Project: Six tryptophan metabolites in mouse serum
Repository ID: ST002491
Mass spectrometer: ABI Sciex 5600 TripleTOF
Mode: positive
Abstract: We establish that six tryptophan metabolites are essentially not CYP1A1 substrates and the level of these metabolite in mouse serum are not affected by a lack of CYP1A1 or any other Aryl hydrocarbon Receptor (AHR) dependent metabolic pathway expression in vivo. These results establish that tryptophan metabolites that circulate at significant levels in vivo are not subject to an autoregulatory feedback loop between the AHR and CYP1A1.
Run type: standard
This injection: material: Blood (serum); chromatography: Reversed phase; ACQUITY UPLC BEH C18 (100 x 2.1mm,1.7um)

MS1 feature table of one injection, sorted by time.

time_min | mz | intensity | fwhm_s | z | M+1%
8.29 | 481.2601 | 1.3e2 | 16 | - | -
8.29 | 237.1112 | 1.1e2 | 28 | - | -
8.29 | 536.1619 | 7.5e1 | 28 | - | -
8.29 | 70.9907 | 6.0e1 | 31 | - | -
8.29 | 177.0541 | 5.6e1 | 28 | - | -
8.29 | 457.2649 | 3.8e1 | 31 | - | -
8.33 | 161.0951 | 2.9e2 | 10 | - | -
8.33 | 336.1291 | 1.8e2 | 23 | - | -
8.33 | 519.1415 | 1.6e2 | 13 | - | -
8.33 | 215.1278 | 1.4e2 | 26 | - | -
8.33 | 276.1179 | 1.3e2 | 16 | - | -
8.33 | 78.9985 | 1.3e2 | 18 | - | -
8.33 | 293.8549 | 1.3e2 | 28 | - | -
8.33 | 139.9610 | 1.2e2 | 31 | - | -
8.33 | 386.1490 | 1.2e2 | 13 | - | -
8.33 | 184.9855 | 1.2e2 | 65 | - | -
8.33 | 114.0908 | 9.1e1 | 36 | - | -
8.33 | 288.9229 | 8.5e1 | 23 | - | -
8.33 | 331.8863 | 8.2e1 | 18 | - | -
8.33 | 223.0938 | 7.5e1 | 26 | - | -
8.33 | 109.1000 | 5.2e1 | 39 | - | -
8.33 | 286.9198 | 3.8e1 | 18 | - | -
8.38 | 123.0975 | 4.8e1 | 13 | - | -
8.42 | 213.1101 | 2.2e2 | 13 | - | -
8.42 | 55.0081 | 2.1e2 | 49 | - | -
8.42 | 373.1838 | 1.6e2 | 18 | - | -
8.42 | 285.8810 | 5.8e1 | 28 | - | -
8.42 | 263.8982 | 3.5e1 | 18 | - | -
8.46 | 160.0756 | 7.2e2 | 13 | - | -
8.46 | 118.0649 | 1.8e2 | 10 | - | -
8.46 | 309.1291 | 7.9e1 | 44 | - | -
8.51 | 275.1608 | 9.1e1 | 41 | - | -
8.51 | 142.9633 | 8.8e1 | 54 | - | -
8.51 | 253.1806 | 7.3e1 | 18 | - | -
8.51 | 160.9620 | 4.0e1 | 26 | - | -
8.55 | 279.0944 | 2.0e2 | 83 | - | -
8.55 | 56.1550 | 6.6e1 | 41 | - | -
8.55 | 56.9649 | 5.0e1 | 21 | - | -
8.59 | 309.2294 | 9.5e1 | 28 | - | -
8.59 | 310.1162 | 5.9e1 | 34 | - | -
8.63 | 384.3090 | 2.9e2 | 18 | - | -
8.63 | 163.0765 | 2.7e2 | 21 | - | -
8.63 | 249.1822 | 2.5e2 | 13 | - | -
8.63 | 150.1266 | 2.4e2 | 13 | - | -
8.63 | 53.8450 | 1.6e2 | 18 | - | -
8.63 | 55.0115 | 1.6e2 | 26 | - | -
8.63 | 109.1012 | 1.5e2 | 13 | - | -
8.63 | 225.1117 | 1.3e2 | 18 | - | -
8.63 | 249.1101 | 1.3e2 | 18 | - | -
8.63 | 367.2058 | 1.0e2 | 26 | - | -
8.63 | 88.0757 | 8.3e1 | 34 | - | -
8.68 | 190.9323 | 7.9e2 | 13 | - | -
8.68 | 143.0874 | 3.0e2 | 8 | - | -
8.68 | 313.1435 | 2.8e2 | 23 | - | -
8.68 | 301.1428 | 2.4e2 | 28 | - | -
8.68 | 188.0696 | 2.2e2 | 10 | - | -
8.68 | 301.0771 | 1.9e2 | 16 | - | -
8.68 | 414.2678 | 1.6e2 | 13 | - | -
8.68 | 234.0950 | 1.5e2 | 23 | - | -
8.68 | 62.8664 | 1.2e2 | 16 | - | -
8.72 | 297.0868 | 2.1e2 | 13 | - | -
8.72 | 191.1060 | 1.8e2 | 26 | - | -
8.76 | 225.9136 | 1.1e2 | 8 | - | -
8.76 | 241.2513 | 5.7e1 | 28 | - | -
8.76 | 199.1300 | 5.4e1 | 16 | - | -
8.76 | 223.0644 | 5.2e1 | 16 | - | -
8.76 | 153.1272 | 5.0e1 | 62 | - | -
8.76 | 294.8599 | 4.4e1 | 21 | - | -
8.81 | 277.1046 | 1.0e2 | 16 | - | -
8.81 | 285.8815 | 7.6e1 | 23 | - | -
8.81 | 141.0696 | 7.4e1 | 47 | - | -
8.81 | 185.9210 | 5.9e1 | 16 | - | -
8.81 | 221.1145 | 5.3e1 | 21 | - | -
8.81 | 183.1010 | 4.5e1 | 21 | - | -
8.81 | 72.0804 | 4.0e1 | 26 | - | -
8.85 | 371.3164 | 1.1e2 | 21 | - | -
8.85 | 256.0796 | 1.1e2 | 13 | - | -
8.85 | 215.0902 | 9.3e1 | 36 | - | -
8.85 | 221.1528 | 9.0e1 | 10 | - | -
8.85 | 209.9408 | 8.8e1 | 16 | - | -
8.85 | 210.9407 | 6.2e1 | 39 | - | -
8.85 | 123.9622 | 5.7e1 | 39 | - | -
8.85 | 197.0765 | 5.2e1 | 10 | - | -
8.85 | 178.1233 | 4.7e1 | 21 | - | -
8.85 | 307.8593 | 4.5e1 | 16 | - | -
8.85 | 235.0948 | 4.5e1 | 16 | - | -
8.89 | 303.1205 | 1.4e2 | 18 | - | -
8.89 | 348.8871 | 5.8e1 | 21 | - | -
8.89 | 481.2635 | 5.2e1 | 13 | - | -
8.94 | 417.1642 | 3.9e2 | 13 | - | -
8.94 | 117.9340 | 3.2e2 | 210 | - | -
8.94 | 253.1406 | 9.5e1 | 23 | - | -
8.94 | 265.1054 | 9.4e1 | 21 | - | -
8.94 | 274.0904 | 9.1e1 | 18 | - | -
8.94 | 359.2040 | 8.1e1 | 88 | - | -
8.94 | 243.8819 | 7.2e1 | 21 | - | -
8.94 | 285.1310 | 6.6e1 | 16 | - | -
8.94 | 216.0982 | 6.5e1 | 36 | - | -
8.94 | 125.0942 | 5.6e1 | 21 | - | -
8.94 | 253.9077 | 4.7e1 | 18 | - | -
8.94 | 170.0947 | 4.6e1 | 16 | - | -
8.94 | 263.8990 | 4.5e1 | 16 | - | -
8.98 | 209.1166 | 6.9e1 | 21 | - | -
8.98 | 327.0756 | 6.1e1 | 23 | - | -
8.98 | 115.9392 | 5.7e1 | 16 | - | -
8.98 | 223.1305 | 4.1e1 | 23 | - | -
9.07 | 167.9169 | 1.6e2 | 41 | - | -
9.07 | 387.8485 | 9.0e1 | 36 | - | -
9.07 | 211.1304 | 8.5e1 | 44 | - | -
9.07 | 273.1118 | 7.9e1 | 13 | - | -
9.07 | 223.0949 | 7.1e1 | 13 | - | -
9.07 | 313.9033 | 6.8e1 | 23 | - | -
9.07 | 197.0791 | 6.4e1 | 13 | - | -
9.07 | 191.0680 | 5.6e1 | 18 | - | -
9.07 | 91.5047 | 4.2e1 | 80 | - | -
9.11 | 239.0882 | 3.5e2 | 49 | - | -
9.11 | 393.2995 | 2.1e2 | 21 | - | -
9.11 | 236.1677 | 2.1e2 | 16 | - | -
9.11 | 233.1149 | 1.9e2 | 26 | - | -
9.11 | 181.0851 | 1.7e2 | 18 | - | -
9.11 | 235.1295 | 1.5e2 | 18 | - | -
9.11 | 237.1101 | 1.2e2 | 60 | - | -
9.11 | 315.1798 | 1.1e2 | 13 | - | -
9.11 | 169.0861 | 1.0e2 | 18 | - | -
9.11 | 139.1117 | 1.0e2 | 21 | - | -
9.11 | 81.9373 | 1.0e2 | 16 | - | -
9.11 | 315.1079 | 9.8e1 | 21 | - | -
9.11 | 209.9437 | 8.7e1 | 57 | - | -
9.11 | 56.1550 | 8.2e1 | 28 | - | -
9.11 | 267.1558 | 5.7e1 | 31 | - | -
9.15 | 157.0831 | 2.0e2 | 16 | - | -
9.15 | 222.1461 | 1.9e2 | 10 | - | -
9.15 | 255.0583 | 1.7e2 | 49 | - | -
9.15 | 361.2329 | 1.6e2 | 18 | - | -
9.15 | 241.2507 | 1.3e2 | 18 | - | -
9.15 | 241.8836 | 1.3e2 | 31 | - | -
9.15 | 275.1612 | 1.3e2 | 34 | - | -
9.15 | 310.1123 | 1.1e2 | 21 | - | -
9.15 | 384.2549 | 1.1e2 | 26 | - | -
9.15 | 291.1573 | 1.1e2 | 23 | - | -
9.15 | 167.9205 | 1.0e2 | 18 | - | -
9.15 | 197.1155 | 9.8e1 | 34 | - | -
9.15 | 177.0909 | 9.3e1 | 23 | - | -
9.15 | 79.9956 | 6.9e1 | 16 | - | -
9.15 | 142.9625 | 6.8e1 | 39 | - | -
9.15 | 211.1337 | 6.8e1 | 39 | - | -
9.15 | 52.0054 | 3.9e1 | 26 | - | -
9.20 | 343.1042 | 4.7e2 | 13 | - | -
9.20 | 249.1127 | 1.2e2 | 23 | - | -
9.20 | 151.1106 | 8.7e1 | 34 | - | -
9.20 | 129.0522 | 8.3e1 | 39 | - | -
9.20 | 80.0497 | 8.3e1 | 16 | - | -
9.20 | 275.1140 | 8.2e1 | 21 | - | -
9.20 | 295.1469 | 8.0e1 | 18 | - | -
9.20 | 87.9235 | 7.3e1 | 34 | - | -
9.20 | 135.9254 | 7.2e1 | 31 | - | -
9.20 | 79.0205 | 5.6e1 | 34 | - | -
9.24 | 371.1057 | 1.6e2 | 21 | - | -
9.24 | 156.0420 | 1.3e2 | 21 | - | -
9.24 | 213.1473 | 9.1e1 | 31 | - | -
9.24 | 167.1060 | 8.0e1 | 44 | - | -
9.24 | 56.0492 | 3.5e1 | 28 | - | -
9.28 | 293.1311 | 4.0e2 | 10 | - | -
9.33 | 258.8863 | 1.7e2 | 47 | - | -
9.33 | 336.1252 | 1.3e2 | 31 | - | -
9.33 | 241.1049 | 1.2e2 | 47 | - | -
9.33 | 263.8992 | 9.2e1 | 18 | - | -
9.33 | 281.1362 | 9.2e1 | 13 | - | -
9.33 | 138.9763 | 9.1e1 | 62 | - | -
9.33 | 296.8625 | 7.0e1 | 26 | - | -
9.33 | 157.9687 | 4.7e1 | 18 | - | -
9.33 | 69.0123 | 4.6e1 | 36 | - | -
9.37 | 55.0079 | 2.1e2 | 75 | - | -
9.37 | 119.0864 | 1.5e2 | 28 | - | -
9.41 | 350.0655 | 9.0e1 | 18 | - | -
9.41 | 327.1111 | 7.7e1 | 21 | - | -
9.41 | 215.0881 | 5.2e1 | 41 | - | -
9.45 | 356.2790 | 1.1e2 | 57 | - | -
9.45 | 215.1249 | 9.2e1 | 36 | - | -
9.45 | 228.0856 | 7.5e1 | 18 | - | -
9.45 | 237.9405 | 6.8e1 | 16 | - | -
9.45 | 110.0079 | 6.7e1 | 13 | - | -
9.45 | 144.0661 | 6.2e1 | 16 | - | -
9.45 | 285.8796 | 5.9e1 | 34 | - | -
9.45 | 184.8846 | 3.5e1 | 26 | - | -
9.50 | 437.2371 | 8.6e1 | 44 | - | -
9.50 | 305.1542 | 6.7e1 | 31 | - | -
9.50 | 167.0708 | 4.3e1 | 31 | - | -
9.54 | 361.2341 | 1.1e2 | 16 | - | -
9.54 | 349.1848 | 9.4e1 | 36 | - | -
9.54 | 235.1326 | 7.5e1 | 31 | - | -
9.54 | 221.1528 | 5.1e1 | 18 | - | -
9.54 | 267.1210 | 5.1e1 | 34 | - | -
9.54 | 72.0805 | 3.8e1 | 16 | - | -
9.54 | 115.9394 | 3.5e1 | 23 | - | -
9.54 | 221.1158 | 2.9e1 | 21 | - | -
9.58 | 315.1773 | 2.7e2 | 16 | - | -
9.58 | 519.1376 | 9.0e1 | 18 | - | -
9.58 | 276.1194 | 5.6e1 | 41 | - | -
9.58 | 307.8637 | 4.7e1 | 21 | - | -
